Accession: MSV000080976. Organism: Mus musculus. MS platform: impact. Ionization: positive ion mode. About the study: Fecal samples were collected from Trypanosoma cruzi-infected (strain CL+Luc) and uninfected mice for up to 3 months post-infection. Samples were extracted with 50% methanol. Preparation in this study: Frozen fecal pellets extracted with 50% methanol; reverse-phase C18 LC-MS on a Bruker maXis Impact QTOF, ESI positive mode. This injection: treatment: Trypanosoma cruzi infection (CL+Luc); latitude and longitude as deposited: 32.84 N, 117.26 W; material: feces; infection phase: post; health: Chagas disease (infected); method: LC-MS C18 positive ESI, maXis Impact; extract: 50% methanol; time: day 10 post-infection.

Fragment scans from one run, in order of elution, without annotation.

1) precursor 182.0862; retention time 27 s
Peak,m/z,height
1,91.0610,999
2,95.0558,445
3,105.0507,106
4,107.0555,186
5,118.0708,76
6,119.0550,656
7,123.0497,489
8,131.0236,74
9,136.0810,792
10,149.0352,91

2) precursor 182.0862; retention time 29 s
Peak,m/z,height
1,91.0611,999
2,95.0560,450
3,105.0510,150
4,107.0559,192
5,119.0550,648
6,123.0498,540
7,131.0250,87
8,136.0811,655
9,147.0503,82
10,149.0354,79

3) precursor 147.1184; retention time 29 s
Peak,m/z,height
1,84.0524,297
2,84.0882,999
3,84.9669,117
4,85.0944,128
5,86.0677,61
6,91.0617,96
7,100.1186,213
8,101.0245,136
9,119.0364,160
10,137.0438,78

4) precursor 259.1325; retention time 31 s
Peak,m/z,height
1,84.0881,999
2,84.9670,105
3,86.1036,235
4,114.0608,110
5,125.0060,95
6,168.1071,233
7,170.0877,260
8,195.1189,511
9,213.1289,489
10,254.0575,112

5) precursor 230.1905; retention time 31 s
Peak,m/z,height
1,70.0725,180
2,84.0885,89
3,100.0820,999
4,105.0090,83
5,112.0547,92
6,114.0975,193
7,142.0919,427
8,143.0961,110
9,184.1374,163
10,230.1908,109

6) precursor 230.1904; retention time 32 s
Peak,m/z,height
1,70.0743,174
2,84.0884,151
3,100.0825,999
4,114.0976,124
5,142.0923,636
6,143.0962,114
7,177.0281,79
8,184.1365,83
9,205.0240,104
10,230.1912,150

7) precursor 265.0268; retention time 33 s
Peak,m/z,height
1,98.9821,999
2,110.9817,422
3,116.9929,348
4,128.9917,285
5,136.0675,681
6,137.1118,336
7,147.0014,341
8,162.9975,336
9,190.9930,340
10,218.9875,391

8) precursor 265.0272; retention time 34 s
Peak,m/z,height
1,84.0887,282
2,98.9820,762
3,110.9817,339
4,128.9923,396
5,135.0024,316
6,136.0676,999
7,137.1128,400
8,147.0018,290
9,162.9993,314
10,218.9884,400

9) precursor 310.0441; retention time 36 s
Peak,m/z,height
1,84.0882,280
2,86.1038,214
3,98.9826,192
4,130.0913,191
5,132.1079,179
6,136.0818,247
7,162.0609,271
8,219.9951,600
9,238.0062,999
10,256.0148,454

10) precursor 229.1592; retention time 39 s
Peak,m/z,height
1,70.0718,222
2,84.0878,127
3,100.0827,193
4,110.0771,146
5,114.0609,95
6,116.0763,110
7,119.0236,87
8,142.0916,999
9,227.1428,144
10,229.1590,750

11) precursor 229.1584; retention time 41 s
Peak,m/z,height
1,70.0733,337
2,84.0877,321
3,98.9839,89
4,100.0821,350
5,110.0770,99
6,114.0600,76
7,124.0830,100
8,142.0920,999
9,227.1423,78
10,229.1589,978

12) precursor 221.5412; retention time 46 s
Peak,m/z,height
1,84.0879,43
2,98.9830,64
3,116.0556,107
4,130.0911,45
5,134.0656,225
6,144.0506,167
7,162.0604,999
8,163.0637,53
9,164.0414,39
10,218.0176,38

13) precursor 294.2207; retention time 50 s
Peak,m/z,height
1,107.0550,355
2,120.0868,135
3,130.0916,107
4,136.0822,86
5,149.0660,105
6,206.1217,999
7,207.1265,113
8,222.0295,80
9,270.0258,115
10,277.1917,137

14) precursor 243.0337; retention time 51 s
Peak,m/z,height
1,84.0881,111
2,110.0777,111
3,134.0652,267
4,162.0595,999
5,163.0626,154
6,190.0223,144
7,208.0309,175
8,226.0431,120
9,236.0292,106
10,241.1572,161

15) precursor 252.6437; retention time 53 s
Peak,m/z,height
1,84.0515,132
2,84.0886,313
3,86.1046,134
4,130.0927,156
5,136.0686,208
6,137.0504,196
7,195.1185,148
8,198.9351,217
9,216.9478,208
10,234.9555,999

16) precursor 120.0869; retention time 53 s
Peak,m/z,height
1,77.0459,460
2,91.0603,385
3,95.0555,263
4,102.0527,122
5,103.0605,999
6,104.0642,139
7,105.0518,744
8,106.0524,64
9,118.0714,113
10,120.0869,225

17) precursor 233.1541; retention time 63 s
Peak,m/z,height
1,74.0684,926
2,84.0505,187
3,84.0891,503
4,86.1032,999
5,110.0699,201
6,132.1081,595
7,142.1287,173
8,158.9343,201
9,198.9355,595
10,216.9439,628

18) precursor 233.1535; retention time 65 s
Peak,m/z,height
1,72.0904,272
2,74.0685,766
3,84.0889,426
4,86.1037,999
5,110.0758,190
6,116.0756,267
7,132.1071,310
8,146.0634,201
9,198.9356,354
10,216.9440,892

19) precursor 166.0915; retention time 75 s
Peak,m/z,height
1,84.9669,488
2,103.0608,812
3,105.0517,151
4,117.0635,216
5,120.0869,999
6,121.0905,86
7,128.0544,102
8,142.9901,103
9,145.0582,165
10,146.0653,84

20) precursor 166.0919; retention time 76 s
Peak,m/z,height
1,84.9664,642
2,89.0450,83
3,102.9768,153
4,103.0608,999
5,105.0514,112
6,117.0630,234
7,120.0869,987
8,128.0552,160
9,142.9903,140
10,145.0579,133

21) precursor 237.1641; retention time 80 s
Peak,m/z,height
1,72.0885,69
2,107.0552,546
3,169.9373,94
4,174.9897,66
5,185.9312,65
6,198.9351,212
7,203.9420,104
8,216.9442,209
9,220.1378,99
10,234.9550,999

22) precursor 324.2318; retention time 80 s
Peak,m/z,height
1,72.0907,64
2,110.0771,82
3,137.0641,556
4,138.0680,85
5,179.0759,85
6,203.9416,65
7,226.9590,67
8,236.1324,999
9,237.1365,99
10,307.2097,145

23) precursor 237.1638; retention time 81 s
Peak,m/z,height
1,72.0867,155
2,107.0551,967
3,147.0506,61
4,149.0673,96
5,198.9350,180
6,201.9254,76
7,203.9427,65
8,216.9461,285
9,220.1363,175
10,234.9558,999

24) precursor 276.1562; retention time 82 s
Peak,m/z,height
1,84.0904,42
2,120.0865,36
3,132.1053,48
4,198.9356,135
5,216.9464,215
6,217.9467,36
7,234.9557,999
8,235.9545,92
9,236.9529,82
10,252.9663,275

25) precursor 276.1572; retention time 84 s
Peak,m/z,height
1,86.1025,69
2,120.0864,69
3,132.1072,122
4,136.0780,76
5,143.1230,62
6,198.9345,128
7,216.9442,199
8,234.9559,999
9,235.9537,185
10,252.9674,338

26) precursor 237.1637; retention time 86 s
Peak,m/z,height
1,72.0872,87
2,107.0553,999
3,121.0712,90
4,149.0653,73
5,168.9291,62
6,174.9924,54
7,198.9359,77
8,216.9444,129
9,220.1378,184
10,234.9555,575

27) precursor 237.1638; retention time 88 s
Peak,m/z,height
1,72.0886,55
2,107.0552,999
3,108.0595,53
4,149.0641,110
5,168.9295,31
6,198.9338,82
7,203.9438,43
8,216.9438,88
9,220.1355,109
10,234.9554,543

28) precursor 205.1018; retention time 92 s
Peak,m/z,height
1,118.0715,643
2,132.0870,284
3,142.0706,153
4,143.0783,457
5,144.0867,388
6,146.0658,999
7,159.0984,164
8,174.9888,437
9,184.9750,194
10,188.0735,150

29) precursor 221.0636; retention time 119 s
Peak,m/z,height
1,107.0674,151
2,108.0746,724
3,133.0035,55
4,149.0209,64
5,151.0102,72
6,174.9870,82
7,185.0873,713
8,186.0944,999
9,187.0994,81
10,221.0622,167

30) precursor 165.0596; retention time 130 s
Peak,m/z,height
1,84.9666,999
2,102.9749,163
3,110.0438,55
4,120.9869,59
5,123.0497,72
6,133.9865,113
7,142.9890,75
8,152.9581,69

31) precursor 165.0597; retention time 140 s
Peak,m/z,height
1,84.9671,999
2,91.0604,62
3,102.9757,64
4,119.0556,75
5,120.9864,83
6,123.0497,288
7,133.9834,95
8,137.0670,73
9,142.9920,144
10,148.0434,81

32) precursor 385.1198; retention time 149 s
Peak,m/z,height
1,112.0570,691
2,119.0666,47
3,120.0496,49
4,124.0557,44
5,144.0723,87
6,147.0610,447
7,148.0632,95
8,190.0652,999
9,191.0693,55
10,224.0514,86

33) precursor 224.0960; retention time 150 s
Peak,m/z,height
1,98.9821,65
2,107.0554,999
3,108.0588,145
4,121.0700,75
5,134.1037,259
6,138.9704,91
7,156.9798,198
8,161.1131,66
9,174.9901,490
10,184.9734,386

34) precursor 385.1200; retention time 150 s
Peak,m/z,height
1,84.0889,82
2,96.0519,89
3,112.0569,945
4,119.0649,70
5,144.0705,163
6,147.0608,559
7,148.0643,74
8,190.0657,999
9,191.0690,92
10,242.0637,80

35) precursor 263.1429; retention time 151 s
Peak,m/z,height
1,70.0726,166
2,84.0893,157
3,120.0873,528
4,130.0925,171
5,137.0652,999
6,142.0706,199
7,170.0656,632
8,188.0750,250
9,234.9558,189
10,250.1471,116

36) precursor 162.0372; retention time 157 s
Peak,m/z,height
1,79.0611,69
2,89.0457,314
3,107.0553,81
4,116.0558,999
5,117.0600,126
6,133.0556,63
7,134.0660,358
8,144.0507,682
9,145.0554,188
10,146.0652,88

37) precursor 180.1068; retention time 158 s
Peak,m/z,height
1,103.0608,519
2,104.0553,70
3,105.0513,51
4,120.0872,999
5,121.0705,103
6,121.0916,64
7,160.0423,72
8,162.0606,39
9,174.9902,52
10,176.9867,37

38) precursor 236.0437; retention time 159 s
Peak,m/z,height
1,116.0557,106
2,134.0647,119
3,144.0505,200
4,161.0517,136
5,162.0602,999
6,163.0624,81
7,178.0563,93
8,192.0384,82
9,202.0213,83
10,220.0320,95

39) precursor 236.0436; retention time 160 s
Peak,m/z,height
1,116.0562,138
2,134.0666,137
3,144.0499,195
4,161.0535,74
5,162.0605,999
6,163.0625,108
7,192.0377,99
8,202.0220,85
9,210.0488,190
10,220.0313,94

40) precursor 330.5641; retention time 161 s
Peak,m/z,height
1,162.0603,999
2,163.0635,97
3,202.0221,76
4,210.0483,83
5,220.0328,101
6,238.0425,137
7,246.0117,73
8,256.0530,138
9,264.0217,171
10,282.0320,389

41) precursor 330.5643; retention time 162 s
Peak,m/z,height
1,162.0603,999
2,163.0636,93
3,202.0221,72
4,210.0481,79
5,220.0329,95
6,238.0424,142
7,254.0378,66
8,256.0527,126
9,264.0222,163
10,282.0326,375

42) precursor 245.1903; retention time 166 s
Peak,m/z,height
1,86.1035,339
2,120.0864,270
3,134.0658,124
4,144.0500,194
5,162.0602,999
6,192.0370,125
7,210.0478,166
8,220.0325,160
9,228.0582,107
10,238.0441,218

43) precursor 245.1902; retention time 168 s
Peak,m/z,height
1,84.0883,272
2,86.1033,569
3,120.0873,337
4,155.1235,169
5,162.0608,999
6,192.0395,156
7,209.1001,160
8,210.0483,198
9,228.0566,156
10,238.0409,261

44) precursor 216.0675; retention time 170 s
Peak,m/z,height
1,84.0878,97
2,93.0767,52
3,103.0606,64
4,115.0596,71
5,120.0863,170
6,130.0931,97
7,142.0736,85
8,146.0650,75
9,169.0816,999
10,170.0840,211

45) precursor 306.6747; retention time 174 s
Peak,m/z,height
1,70.0727,539
2,110.0769,538
3,112.0925,346
4,120.0876,353
5,170.1022,681
6,205.1744,342
7,220.1853,486
8,221.1705,526
9,264.2104,999
10,266.1908,307

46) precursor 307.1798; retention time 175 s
Peak,m/z,height
1,70.0732,999
2,86.1039,144
3,110.0776,269
4,112.0929,909
5,130.0696,147
6,137.0663,372
7,156.0853,132
8,170.1009,345
9,264.2096,189
10,307.1779,207

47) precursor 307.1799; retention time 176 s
Peak,m/z,height
1,70.0733,999
2,84.0881,71
3,86.1026,87
4,110.0778,126
5,112.0931,659
6,120.0868,101
7,137.0659,309
8,170.1016,203
9,221.1697,74
10,307.1821,176

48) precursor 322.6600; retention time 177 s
Peak,m/z,height
1,86.1039,259
2,91.0613,194
3,110.0773,390
4,119.0548,239
5,136.0823,999
6,137.0662,333
7,151.0462,174
8,151.1283,230
9,156.0823,814
10,278.2281,188

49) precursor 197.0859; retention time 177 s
Peak,m/z,height
1,91.0615,76
2,92.0636,57
3,108.0272,114
4,123.0488,141
5,137.0642,56
6,151.0471,999
7,152.0540,59
8,156.9783,95
9,174.9901,342
10,176.9861,71

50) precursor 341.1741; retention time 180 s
Peak,m/z,height
1,86.1033,286
2,108.0505,416
3,110.0747,249
4,120.0855,222
5,126.0599,329
6,136.0831,211
7,162.0600,999
8,166.0546,430
9,297.1482,296
10,341.1738,261

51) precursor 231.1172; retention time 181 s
Peak,m/z,height
1,84.0874,319
2,103.0615,134
3,115.0608,186
4,120.0869,225
5,130.0708,316
6,143.0789,177
7,158.1013,628
8,168.0857,194
9,183.0968,999
10,184.1024,147

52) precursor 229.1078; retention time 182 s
Peak,m/z,height
1,84.0884,125
2,118.0698,123
3,128.0560,268
4,146.0649,779
5,158.1027,194
6,183.0964,999
7,184.0118,181
8,202.0208,390
9,220.0327,599
10,229.1056,137

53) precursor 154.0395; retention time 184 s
Peak,m/z,height
1,91.0600,63
2,102.0537,90
3,104.0557,64
4,128.0556,631
5,129.0624,999
6,130.0690,297
7,132.0503,492
8,133.0569,72
9,144.0500,93
10,146.0652,363

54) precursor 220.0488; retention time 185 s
Peak,m/z,height
1,107.0553,96
2,118.0702,90
3,128.0556,323
4,132.0492,126
5,146.0655,999
6,147.0665,58
7,162.0610,84
8,184.0105,94
9,202.0216,257
10,204.0352,97

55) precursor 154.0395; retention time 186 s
Peak,m/z,height
1,102.0518,135
2,105.0523,78
3,117.0645,87
4,128.0562,725
5,129.0632,999
6,130.0720,276
7,132.0496,448
8,133.0571,122
9,144.0483,124
10,146.0652,542

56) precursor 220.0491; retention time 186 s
Peak,m/z,height
1,91.0627,104
2,128.0546,368
3,132.0469,98
4,146.0657,999
5,147.0693,102
6,156.0602,196
7,184.0113,170
8,186.0284,116
9,202.0218,286
10,204.0339,115

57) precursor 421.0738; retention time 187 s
Peak,m/z,height
1,136.0813,145
2,146.0664,168
3,230.0181,158
4,240.0576,143
5,248.0275,437
6,263.1436,165
7,266.0374,999
8,267.0427,129
9,284.0485,163
10,339.2332,135

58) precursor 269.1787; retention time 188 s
Peak,m/z,height
1,86.1026,203
2,103.0608,226
3,120.0873,999
4,133.1070,241
5,147.1207,177
6,175.1251,296
7,202.0232,170
8,220.0339,363
9,238.0443,287
10,266.0396,281

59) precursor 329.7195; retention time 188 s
Peak,m/z,height
1,86.1035,736
2,120.0864,356
3,143.1236,435
4,175.1259,375
5,182.0543,999
6,185.1698,272
7,208.0338,753
8,215.1442,322
9,284.0204,318
10,312.0166,282

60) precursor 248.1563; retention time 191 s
Peak,m/z,height
1,84.0876,178
2,107.0554,294
3,112.1186,293
4,113.0777,134
5,120.0631,122
6,131.0549,112
7,155.1236,607
8,210.0722,161
9,225.0959,999
10,226.0990,110
